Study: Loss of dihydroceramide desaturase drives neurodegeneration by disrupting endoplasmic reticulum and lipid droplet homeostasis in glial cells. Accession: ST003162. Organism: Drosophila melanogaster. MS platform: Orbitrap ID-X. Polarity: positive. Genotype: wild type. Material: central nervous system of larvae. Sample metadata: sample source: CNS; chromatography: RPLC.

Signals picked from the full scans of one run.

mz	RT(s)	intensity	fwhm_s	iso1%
550.881	602	4.0e5	9	4
359.316	602	3.8e5	7	29
381.298	602	3.0e6	5	23
747.592	602	1.4e6	6	47
739.606	602	9.5e5	5	44
742.637	602	5.6e5	6	53
341.305	602	4.7e5	7	21
769.647	602	4.5e5	7	38
770.668	606	4.3e5	5	53
788.678	607	3.5e5	5	49
468.441	640	9.0e5	7	32
628.195	641	3.9e5	5	49
780.481	682	7.3e5	6	51
708.415	715	2.6e6	5	41
722.431	715	2.0e6	5	43
666.368	715	1.8e6	5	36
694.400	715	4.2e5	5	45
621.311	715	4.0e5	5	37
848.528	715	6.3e5	6	49
638.337	715	4.2e5	5	39
540.426	722	1.5e6	7	35
756.481	726	4.5e5	7	45
874.544	741	4.4e5	6	50
782.496	752	1.2e6	6	45
702.213	759	4.6e5	5	59
934.640	783	7.0e5	5	60
631.481	783	1.6e6	6	39
850.544	783	1.2e6	5	50
962.671	783	5.6e5	5	71
736.491	787	5.7e5	6	44
728.522	790	1.3e6	8	44
758.497	793	7.7e5	7	41
850.544	798	2.2e6	6	50
573.488	798	4.9e5	6	43
833.517	799	5.4e5	6	43
855.499	799	5.1e5	6	49
878.575	799	3.7e5	6	-
754.538	807	7.3e6	8	47
776.520	807	3.5e5	7	50
758.497	810	6.1e5	7	45
876.559	813	3.9e6	6	54
881.515	813	7.6e5	6	53
859.533	813	7.5e5	6	50
599.504	813	7.0e5	6	47
904.591	813	6.0e5	6	48
686.476	816	1.3e6	6	45
678.507	816	4.0e5	7	44
806.494	825	7.8e5	6	47
784.512	825	6.1e6	7	46
677.461	828	3.5e5	6	34
633.497	828	1.2e7	5	40
780.554	828	5.7e6	5	48
655.479	828	1.1e6	5	42
492.478	828	4.7e5	5	37
704.522	830	8.3e6	7	44
712.491	830	4.8e6	7	-
714.497	830	5.3e5	6	18
734.473	831	4.2e5	6	44
713.494	832	2.1e6	6	-
726.504	832	3.6e5	8	43
604.497	832	4.4e5	5	34
517.392	833	8.0e5	5	32
562.450	833	5.3e5	5	37
826.544	837	5.7e5	6	47
928.484	846	5.1e5	8	44
730.538	847	3.7e7	8	47
752.520	847	2.1e6	8	48
1460.067	847	4.6e5	3	86
788.591	848	3.4e5	5	-
734.496	849	6.7e5	8	47
738.506	851	4.0e6	6	45
648.487	851	1.8e6	6	41
603.429	851	1.1e6	6	34
690.534	851	7.1e5	5	48
704.549	851	3.8e5	5	40
760.489	853	3.9e5	6	50
776.232	856	7.4e5	6	66
662.476	856	2.6e6	6	40
203.085	857	1.1e6	2	17
203.081	857	6.5e5	2	-
852.559	859	4.8e6	5	47
568.457	859	2.5e6	5	37
835.533	859	1.3e6	6	44
575.503	859	1.1e6	7	39
857.515	859	1.1e6	6	49
880.591	859	7.9e5	6	53
760.512	862	5.5e6	6	44
635.512	862	3.8e5	6	54
812.624	863	4.0e5	5	54
782.494	864	7.6e5	5	51
762.518	864	6.4e5	6	17
954.499	867	6.9e5	5	36
738.528	867	5.7e5	5	59
549.488	867	4.5e5	3	21
863.512	867	3.7e5	5	34
756.553	868	9.4e7	6	47
778.535	868	3.7e6	5	42
814.606	868	9.9e5	5	47
843.658	868	4.5e5	3	58
857.674	868	3.9e5	3	55
